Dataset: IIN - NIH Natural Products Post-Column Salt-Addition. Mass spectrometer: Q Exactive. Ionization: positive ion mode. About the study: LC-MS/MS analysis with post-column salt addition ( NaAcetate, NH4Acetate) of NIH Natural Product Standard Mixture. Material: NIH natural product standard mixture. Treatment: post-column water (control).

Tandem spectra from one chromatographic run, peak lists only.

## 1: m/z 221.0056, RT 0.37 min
<pre>
78.013 <1>
79.021 <2>
90.977 <2>
101.003 <1>
142.938 <1>
145.978 <2>
150.951 <2>
159.007 <13>
160.951 <6>
161.002 <81>
179.013 <1>
181.915 <1>
184.018 <2>
185.965 <1>
197.946 <2>
197.974 <2>
199.924 <1>
202.995 <3>
205.982 <17>
221.006 <100>
</pre>

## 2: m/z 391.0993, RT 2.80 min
<pre>
149.023 <100>
167.034 <10>
227.052 <5>
391.099 <83>
</pre>

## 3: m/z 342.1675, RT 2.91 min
<pre>
144.081 <9>
145.084 <9>
164.803 <1>
198.113 <3>
199.115 <3>
207.255 <1>
210.113 <1>
219.080 <2>
222.068 <2>
227.147 <1>
233.060 <1>
235.076 <1>
237.091 <7>
238.951 <1>
265.086 <41>
267.102 <1>
269.118 <1>
279.102 <2>
282.089 <7>
284.104 <1>
291.257 <1>
297.112 <56>
299.127 <6>
311.125 <1>
342.167 <100>
</pre>

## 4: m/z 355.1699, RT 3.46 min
<pre>
79.021 <1>
91.864 <1>
137.023 <1>
143.072 <1>
144.081 <30>
203.052 <3>
212.128 <12>
224.127 <1>
257.081 <1>
308.902 <1>
326.171 <1>
355.172 <100>
</pre>

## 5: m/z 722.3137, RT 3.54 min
<pre>
75.044 <1>
85.029 <2>
85.065 <1>
87.044 <2>
144.081 <20>
186.001 <1>
212.128 <13>
224.128 <2>
294.052 <5>
295.059 <2>
307.060 <2>
309.075 <3>
321.039 <3>
353.067 <1>
355.201 <100>
368.112 <6>
381.060 <5>
455.093 <1>
635.850 <1>
715.127 <1>
</pre>

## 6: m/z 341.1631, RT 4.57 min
<pre>
137.059 <7>
150.091 <2>
175.075 <2>
187.075 <3>
189.090 <2>
213.103 <1>
217.086 <2>
231.080 <1>
239.069 <2>
240.113 <5>
254.092 <1>
263.106 <3>
268.108 <4>
270.088 <5>
271.096 <4>
279.102 <1>
282.123 <3>
283.095 <1>
291.101 <6>
296.139 <100>
311.127 <1>
323.127 <4>
324.134 <61>
341.162 <10>
</pre>

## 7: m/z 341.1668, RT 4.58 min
<pre>
133.028 <2>
137.060 <24>
150.091 <2>
151.075 <2>
165.054 <2>
175.075 <5>
177.054 <2>
187.075 <12>
189.091 <5>
203.086 <2>
211.072 <3>
217.086 <4>
231.080 <3>
239.070 <5>
240.078 <2>
240.113 <6>
248.083 <3>
255.065 <3>
256.073 <2>
259.075 <2>
263.106 <8>
268.108 <5>
270.088 <16>
271.096 <14>
276.078 <3>
279.101 <4>
282.123 <4>
283.096 <5>
291.101 <22>
292.110 <2>
296.139 <100>
308.104 <3>
311.127 <4>
323.127 <14>
324.134 <61>
341.167 <7>
</pre>

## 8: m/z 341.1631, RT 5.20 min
<pre>
83.049 <1>
95.085 <1>
109.028 <1>
109.102 <1>
137.023 <5>
137.060 <1>
150.091 <2>
187.038 <2>
193.049 <1>
205.049 <2>
213.102 <2>
231.065 <4>
233.045 <2>
239.106 <2>
240.112 <5>
241.086 <2>
259.061 <5>
260.021 <1>
267.064 <4>
267.138 <3>
268.107 <4>
282.124 <3>
285.075 <1>
287.054 <10>
290.068 <3>
295.061 <7>
295.132 <1>
296.139 <100>
297.075 <5>
308.081 <1>
313.070 <4>
314.866 <1>
322.993 <1>
323.054 <19>
324.134 <64>
341.160 <7>
</pre>

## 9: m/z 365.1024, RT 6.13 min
<pre>
114.987 <1>
187.039 <9>
188.042 <10>
193.876 <1>
282.907 <2>
335.052 <27>
350.076 <34>
365.100 <100>
</pre>

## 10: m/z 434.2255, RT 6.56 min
<pre>
83.049 <18>
85.065 <2>
167.106 <8>
169.122 <2>
175.039 <2>
199.075 <1>
201.018 <2>
203.033 <5>
215.033 <1>
216.041 <2>
227.070 <2>
229.049 <2>
231.028 <100>
233.044 <10>
241.085 <2>
257.080 <2>
269.080 <11>
271.096 <1>
287.091 <2>
299.091 <16>
317.101 <3>
371.148 <2>
399.143 <6>
</pre>

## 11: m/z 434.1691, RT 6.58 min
<pre>
83.049 <19>
85.065 <1>
167.106 <9>
169.122 <1>
175.039 <2>
201.018 <2>
203.033 <5>
215.033 <2>
216.041 <2>
229.049 <2>
231.028 <100>
233.044 <10>
241.085 <1>
257.080 <2>
269.080 <9>
271.096 <1>
287.091 <2>
299.091 <17>
317.101 <3>
371.148 <2>
399.143 <7>
</pre>

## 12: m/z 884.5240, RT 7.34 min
<pre>
120.081 <2>
162.092 <1>
171.112 <1>
190.087 <1>
256.166 <1>
275.139 <49>
332.197 <11>
360.191 <100>
445.244 <85>
471.299 <1>
544.313 <24>
601.333 <10>
714.420 <8>
799.469 <9>
</pre>

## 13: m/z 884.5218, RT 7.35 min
<pre>
137.050 <2>
275.139 <51>
301.820 <2>
332.197 <11>
360.191 <100>
427.916 <2>
445.244 <80>
544.312 <23>
601.336 <10>
714.420 <8>
799.471 <12>
</pre>

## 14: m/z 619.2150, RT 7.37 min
<pre>
91.864 <2>
137.845 <1>
215.212 <2>
253.084 <8>
269.078 <100>
279.062 <3>
280.070 <24>
281.078 <9>
311.087 <5>
312.097 <13>
313.104 <12>
336.941 <2>
338.958 <2>
573.151 <4>
587.187 <5>
619.216 <28>
</pre>

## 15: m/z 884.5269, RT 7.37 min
<pre>
145.106 <5>
154.944 <4>
179.115 <5>
208.254 <5>
231.807 <5>
275.139 <49>
332.197 <12>
360.191 <100>
360.234 <8>
445.244 <81>
544.312 <26>
601.333 <6>
714.416 <6>
</pre>

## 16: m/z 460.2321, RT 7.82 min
<pre>
91.864 <1>
163.039 <100>
181.049 <16>
182.805 <1>
219.102 <9>
225.090 <2>
240.078 <3>
241.085 <2>
255.101 <24>
269.080 <94>
271.096 <3>
279.137 <4>
285.078 <1>
287.091 <25>
299.091 <87>
305.116 <17>
311.163 <7>
325.143 <5>
337.142 <7>
355.153 <26>
396.971 <1>
</pre>

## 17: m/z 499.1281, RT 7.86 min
<pre>
81.070 <5>
84.911 <6>
163.039 <100>
166.818 <5>
167.036 <5>
181.050 <14>
219.102 <10>
244.969 <8>
255.102 <15>
269.080 <70>
287.090 <15>
299.090 <60>
305.117 <6>
324.119 <6>
337.143 <7>
355.153 <9>
403.142 <9>
452.325 <6>
</pre>

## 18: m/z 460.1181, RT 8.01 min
<pre>
75.983 <1>
95.903 <2>
156.037 <2>
160.067 <2>
186.936 <1>
191.013 <16>
194.992 <2>
209.024 <16>
228.767 <2>
257.062 <2>
285.055 <3>
291.008 <8>
309.018 <33>
355.822 <2>
419.090 <46>
437.102 <100>
460.119 <13>
</pre>

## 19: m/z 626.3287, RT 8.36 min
<pre>
211.075 <5>
229.086 <100>
247.096 <57>
252.102 <8>
308.092 <15>
310.204 <5>
320.091 <15>
326.102 <63>
338.102 <52>
344.112 <8>
356.738 <4>
361.117 <6>
391.265 <12>
409.276 <24>
462.298 <5>
488.279 <10>
504.987 <4>
506.289 <53>
514.405 <5>
518.285 <9>
524.297 <5>
536.300 <22>
582.893 <5>
626.330 <21>
</pre>

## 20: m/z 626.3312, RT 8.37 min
<pre>
229.086 <100>
247.096 <62>
252.101 <7>
271.096 <6>
308.093 <8>
320.094 <12>
326.102 <45>
338.102 <39>
344.112 <15>
349.118 <7>
391.262 <15>
409.276 <15>
474.301 <8>
506.290 <64>
518.294 <8>
536.300 <33>
626.333 <12>
</pre>

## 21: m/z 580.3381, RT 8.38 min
<pre>
77.109 <1>
138.039 <2>
301.141 <12>
302.144 <17>
580.335 <100>
</pre>

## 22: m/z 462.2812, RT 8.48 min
<pre>
130.065 <6>
171.091 <4>
196.112 <4>
198.127 <39>
208.112 <2>
210.127 <19>
211.135 <19>
212.143 <4>
222.128 <4>
223.135 <3>
224.143 <4>
236.143 <4>
250.159 <2>
258.123 <3>
264.174 <13>
265.182 <1>
266.190 <40>
270.123 <36>
278.190 <15>
279.198 <14>
282.123 <9>
301.105 <2>
316.130 <16>
322.154 <1>
326.186 <7>
334.252 <20>
336.169 <2>
337.177 <1>
338.186 <100>
347.148 <5>
350.186 <7>
386.209 <3>
394.248 <4>
402.203 <6>
406.248 <99>
417.226 <41>
</pre>

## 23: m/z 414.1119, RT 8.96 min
<pre>
188.997 <1>
197.038 <3>
213.054 <2>
214.976 <12>
227.070 <6>
239.049 <2>
256.987 <3>
257.059 <2>
283.002 <3>
291.007 <29>
297.016 <1>
305.023 <20>
309.018 <55>
317.023 <9>
323.034 <16>
332.034 <5>
335.034 <2>
346.049 <2>
357.055 <3>
373.086 <100>
391.096 <87>
414.112 <13>
</pre>

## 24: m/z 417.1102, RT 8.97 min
<pre>
81.991 <2>
82.065 <2>
165.967 <2>
205.888 <2>
216.975 <9>
217.978 <2>
227.068 <3>
228.074 <3>
258.984 <2>
293.005 <12>
294.009 <18>
301.107 <2>
307.022 <6>
308.024 <15>
311.017 <22>
312.020 <37>
316.132 <12>
320.025 <8>
325.032 <8>
326.036 <14>
335.036 <3>
360.057 <4>
375.085 <11>
376.087 <93>
393.095 <13>
394.098 <100>
399.208 <3>
417.106 <6>
</pre>

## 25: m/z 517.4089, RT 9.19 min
<pre>
193.131 <12>
236.137 <93>
457.376 <11>
517.408 <100>
</pre>

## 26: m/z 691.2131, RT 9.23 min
<pre>
180.944 <4>
346.193 <5>
360.146 <4>
607.161 <33>
631.155 <9>
637.206 <100>
654.564 <5>
659.170 <7>
661.199 <12>
</pre>

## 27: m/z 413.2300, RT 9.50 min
<pre>
81.070 <1>
85.065 <2>
93.070 <1>
107.086 <2>
135.044 <2>
142.077 <4>
157.101 <5>
173.097 <1>
177.054 <3>
177.127 <5>
189.054 <4>
201.091 <4>
203.070 <12>
211.076 <2>
215.070 <2>
217.086 <1>
229.086 <100>
231.101 <1>
243.101 <3>
245.117 <2>
255.101 <4>
299.163 <2>
311.164 <6>
329.174 <32>
413.230 <31>
</pre>

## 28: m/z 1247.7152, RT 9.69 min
<pre>
98.967 <1>
156.004 <1>
281.076 <10>
375.250 <2>
377.266 <100>
399.247 <9>
617.339 <1>
635.352 <68>
976.823 <1>
</pre>

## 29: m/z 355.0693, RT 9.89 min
<pre>
75.026 <2>
82.945 <1>
90.976 <2>
91.057 <100>
93.037 <3>
114.073 <9>
218.867 <1>
266.998 <3>
268.978 <19>
269.080 <1>
285.009 <72>
303.020 <14>
308.899 <3>
355.069 <74>
</pre>

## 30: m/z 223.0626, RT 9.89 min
<pre>
112.967 <8>
140.961 <7>
149.023 <17>
158.973 <6>
192.980 <5>
207.032 <6>
223.062 <100>
</pre>
